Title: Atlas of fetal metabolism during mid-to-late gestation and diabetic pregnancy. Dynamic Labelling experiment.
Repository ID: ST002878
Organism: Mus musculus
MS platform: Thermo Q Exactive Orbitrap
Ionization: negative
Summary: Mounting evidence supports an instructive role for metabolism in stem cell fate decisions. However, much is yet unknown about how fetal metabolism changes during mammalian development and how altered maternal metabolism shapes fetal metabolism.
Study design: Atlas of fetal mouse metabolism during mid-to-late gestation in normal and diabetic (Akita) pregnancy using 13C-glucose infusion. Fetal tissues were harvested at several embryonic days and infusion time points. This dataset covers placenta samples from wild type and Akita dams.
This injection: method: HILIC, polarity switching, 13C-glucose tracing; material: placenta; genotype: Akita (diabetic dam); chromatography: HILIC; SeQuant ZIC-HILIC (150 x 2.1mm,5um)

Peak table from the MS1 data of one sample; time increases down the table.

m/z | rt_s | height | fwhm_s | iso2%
289.9484 | 583 | 2.4e4 | 18 | -
348.9156 | 583 | 1.6e4 | 14 | -
288.9584 | 586 | 1.9e5 | 14 | -
366.9353 | 586 | 1.5e5 | 10 | -
282.9521 | 586 | 1.4e5 | 10 | -
138.9692 | 586 | 1.1e5 | 17 | -
478.0855 | 586 | 6.3e4 | 14 | -
313.0030 | 586 | 6.1e4 | 31 | -
234.9125 | 586 | 5.9e4 | 34 | -
665.0656 | 586 | 5.1e4 | 14 | -
318.0931 | 586 | 4.7e4 | 17 | -
105.0179 | 586 | 4.7e4 | 21 | -
332.0294 | 586 | 4.5e4 | 14 | -
204.9977 | 586 | 4.1e4 | 17 | -
390.9801 | 586 | 3.8e4 | 17 | -
326.0417 | 586 | 2.6e4 | 17 | -
116.9815 | 586 | 2.5e4 | 20 | -
166.9737 | 586 | 2.3e4 | 38 | -
155.1063 | 586 | 1.9e4 | 929 | -
236.9868 | 586 | 1.6e4 | 17 | -
217.0709 | 586 | 1.3e4 | 20 | -
461.1584 | 586 | 1.2e4 | 45 | -
753.0739 | 589 | 2.0e5 | 13 | -
304.0598 | 589 | 1.9e5 | 13 | -
677.0881 | 589 | 1.4e5 | 20 | -
293.5330 | 589 | 1.3e5 | 17 | -
338.0474 | 589 | 1.3e5 | 13 | -
775.0568 | 589 | 1.1e5 | 13 | -
649.0978 | 589 | 7.2e4 | 13 | -
96.9613 | 589 | 6.0e4 | 17 | -
296.0626 | 589 | 6.0e4 | 13 | -
797.0381 | 589 | 5.6e4 | 13 | -
671.0794 | 589 | 4.7e4 | 13 | -
291.0824 | 589 | 4.0e4 | 17 | -
819.0197 | 589 | 3.9e4 | 17 | -
297.0817 | 589 | 3.5e4 | 13 | -
96.9543 | 589 | 3.5e4 | 13 | -
120.9363 | 589 | 3.4e4 | 17 | -
476.0697 | 589 | 3.2e4 | 13 | -
693.0636 | 589 | 2.9e4 | 13 | -
398.0147 | 589 | 2.8e4 | 13 | -
699.0705 | 589 | 2.2e4 | 17 | -
139.0386 | 589 | 1.3e4 | 27 | -
117.0542 | 589 | 1.3e4 | 403 | -
226.1075 | 589 | 1.1e4 | 45 | -
98.9628 | 593 | 1.4e5 | 17 | -
97.9580 | 593 | 1.3e5 | 17 | -
348.9011 | 593 | 1.3e5 | 17 | -
194.9355 | 593 | 1.1e5 | 17 | -
218.9041 | 593 | 8.6e4 | 17 | -
275.0874 | 593 | 7.0e4 | 17 | -
218.9432 | 593 | 5.9e4 | 17 | -
162.9564 | 593 | 5.9e4 | 17 | -
246.9909 | 593 | 5.3e4 | 17 | -
308.0469 | 593 | 5.0e4 | 17 | -
925.2331 | 593 | 3.4e4 | 13 | -
254.9901 | 593 | 3.2e4 | 13 | -
286.0027 | 593 | 2.2e4 | 17 | -
116.0783 | 593 | 1.5e4 | 96 | -
158.9331 | 596 | 2.0e5 | 24 | -
260.8723 | 596 | 1.9e5 | 17 | -
554.1210 | 596 | 1.6e5 | 16 | -
270.9245 | 596 | 1.5e5 | 17 | -
224.9051 | 596 | 1.3e5 | 24 | -
319.5652 | 596 | 1.2e5 | 13 | -
238.8903 | 596 | 1.1e5 | 17 | -
336.8573 | 596 | 7.1e4 | 13 | -
358.8394 | 596 | 7.1e4 | 13 | -
134.9145 | 596 | 5.6e4 | 20 | -
261.0066 | 596 | 5.3e4 | 14 | -
402.8026 | 596 | 4.1e4 | 13 | -
238.8997 | 596 | 4.1e4 | 27 | -
264.8980 | 596 | 4.0e4 | 24 | -
300.8648 | 596 | 3.9e4 | 13 | -
276.8464 | 596 | 3.9e4 | 13 | -
236.9107 | 596 | 3.6e4 | 24 | -
260.8818 | 596 | 3.5e4 | 24 | -
258.8929 | 596 | 3.1e4 | 24 | -
174.9071 | 596 | 2.8e4 | 17 | -
136.9900 | 596 | 1.9e4 | 76 | -
395.0860 | 596 | 1.8e4 | 14 | -
281.2477 | 596 | 1.4e4 | 224 | -
247.0562 | 599 | 8.6e4 | 10 | -
353.0031 | 599 | 7.5e4 | 14 | -
229.0454 | 599 | 7.4e4 | 10 | -
243.0612 | 599 | 5.9e4 | 13 | -
336.8973 | 599 | 4.5e4 | 199 | -
849.2466 | 599 | 2.4e4 | 17 | -
330.8695 | 599 | 2.1e4 | 20 | -
205.0341 | 602 | 5.0e4 | 24 | -
136.9607 | 602 | 1.7e4 | 92 | -
264.9075 | 606 | 2.9e4 | 169 | -
198.9353 | 606 | 2.5e4 | 169 | -
304.8999 | 606 | 2.4e4 | 169 | -
196.9275 | 606 | 2.0e4 | 142 | -
240.8886 | 606 | 1.6e4 | 165 | -
220.9174 | 606 | 1.2e4 | 159 | -
238.9280 | 606 | 1.2e4 | 162 | -
267.9572 | 606 | 1.0e4 | 28 | -
162.9590 | 610 | 1.7e5 | 58 | -
224.9147 | 610 | 6.9e4 | 172 | -
929.2965 | 610 | 3.1e4 | 31 | -
307.1501 | 610 | 1.9e4 | 45 | -
258.9024 | 610 | 1.8e4 | 165 | -
313.9300 | 610 | 1.2e4 | 24 | -
167.9431 | 610 | 1.2e4 | 35 | -
280.8814 | 610 | 1.1e4 | 41 | -
336.0149 | 613 | 1.1e5 | 18 | -
275.0166 | 613 | 4.9e4 | 17 | -
166.0166 | 613 | 2.3e4 | 14 | -
236.9204 | 613 | 1.5e4 | 159 | -
136.9350 | 613 | 1.3e4 | 28 | -
328.0575 | 613 | 1.2e4 | 24 | -
625.1841 | 617 | 6.6e4 | 17 | -
233.9231 | 617 | 6.2e4 | 35 | -
293.0440 | 617 | 5.2e4 | 14 | -
132.9220 | 617 | 4.5e4 | 416 | -
234.9205 | 617 | 3.7e4 | 35 | -
293.8904 | 617 | 1.2e4 | 24 | -
208.9334 | 620 | 1.7e5 | 31 | -
648.0314 | 620 | 1.5e5 | 14 | -
286.9111 | 620 | 9.0e4 | 31 | -
304.5404 | 620 | 8.1e4 | 14 | -
303.0353 | 620 | 7.8e4 | 17 | -
220.5037 | 620 | 7.4e4 | 14 | -
210.9304 | 620 | 6.6e4 | 28 | -
670.0132 | 620 | 6.3e4 | 17 | -
989.3175 | 620 | 5.6e4 | 24 | -
362.0495 | 620 | 5.1e4 | 17 | -
629.0595 | 620 | 4.8e4 | 14 | -
463.9971 | 620 | 4.7e4 | 17 | -
288.9081 | 620 | 4.2e4 | 31 | -
632.0695 | 620 | 4.2e4 | 14 | -
310.9011 | 620 | 3.5e4 | 35 | -
691.9951 | 620 | 3.4e4 | 14 | -
343.0627 | 620 | 1.9e4 | 28 | -
268.9005 | 620 | 1.7e4 | 24 | -
287.9106 | 620 | 1.6e4 | 17 | -
209.9331 | 620 | 1.5e4 | 24 | -
402.9935 | 623 | 8.7e4 | 17 | -
231.9910 | 623 | 7.3e4 | 35 | -
504.9414 | 623 | 6.1e4 | 17 | -
526.9228 | 623 | 3.8e4 | 14 | -
485.9797 | 623 | 2.1e4 | 14 | -
545.1704 | 623 | 1.3e4 | 27 | -
135.0662 | 623 | 1.0e4 | 14 | -
85.0281 | 627 | 1.2e5 | 31 | -
246.8970 | 627 | 1.0e4 | 28 | -
164.0816 | 627 | 8.3e3 | 24 | -
535.0822 | 630 | 1.7e5 | 14 | -
130.0212 | 634 | 8.1e4 | 27 | -
304.0599 | 634 | 5.1e4 | 17 | -
162.8920 | 634 | 4.5e4 | 41 | -
159.8925 | 634 | 3.4e4 | 30 | -
160.8911 | 634 | 3.3e4 | 30 | -
131.0246 | 634 | 3.2e4 | 27 | -
86.0314 | 634 | 3.1e4 | 27 | -
164.8940 | 634 | 2.0e4 | 30 | -
161.8926 | 634 | 1.9e4 | 30 | -
158.8916 | 634 | 1.8e4 | 34 | -
183.1013 | 634 | 1.1e4 | 172 | -
125.8986 | 634 | 1.1e4 | 48 | -
191.0925 | 634 | 1.0e4 | 14 | -
360.8680 | 634 | 9.8e3 | 84 | -
142.0859 | 634 | 9.6e3 | 65 | -
168.0805 | 634 | 9.0e3 | 24 | -
234.9824 | 637 | 1.6e5 | 17 | -
195.0320 | 637 | 1.5e5 | 17 | -
213.0004 | 637 | 1.4e5 | 13 | -
293.9962 | 637 | 7.2e4 | 13 | -
88.0107 | 637 | 5.5e4 | 17 | -
274.9754 | 637 | 5.2e4 | 13 | -
230.9851 | 637 | 4.9e4 | 17 | -
130.9971 | 637 | 4.8e4 | 13 | -
372.9690 | 637 | 4.8e4 | 13 | -
481.9753 | 637 | 4.7e4 | 17 | -
134.8932 | 637 | 4.4e4 | 37 | -
156.8934 | 637 | 2.9e4 | 34 | -
136.8902 | 637 | 1.4e4 | 31 | -
103.0386 | 637 | 1.3e4 | 185 | -
157.0128 | 641 | 1.2e5 | 17 | -
205.0339 | 641 | 3.1e4 | 13 | -
246.9907 | 644 | 4.5e4 | 17 | -
123.0437 | 644 | 1.1e4 | 45 | -
260.8914 | 647 | 1.2e5 | 17 | -
304.0776 | 647 | 1.0e5 | 13 | -
238.9093 | 647 | 8.1e4 | 17 | -
259.0216 | 647 | 8.0e4 | 17 | -
168.9893 | 647 | 7.7e4 | 17 | -
363.9794 | 647 | 7.5e4 | 17 | -
286.0671 | 647 | 5.8e4 | 13 | -
354.8940 | 647 | 4.5e4 | 17 | -
366.9894 | 647 | 4.0e4 | 17 | -
220.8986 | 647 | 3.7e4 | 20 | -
241.0108 | 647 | 2.5e4 | 13 | -
177.9017 | 647 | 2.4e4 | 114 | -
318.8470 | 647 | 2.3e4 | 30 | -
438.9463 | 647 | 2.3e4 | 17 | -
71.0124 | 647 | 2.3e4 | 41 | -
276.8653 | 647 | 2.1e4 | 13 | -
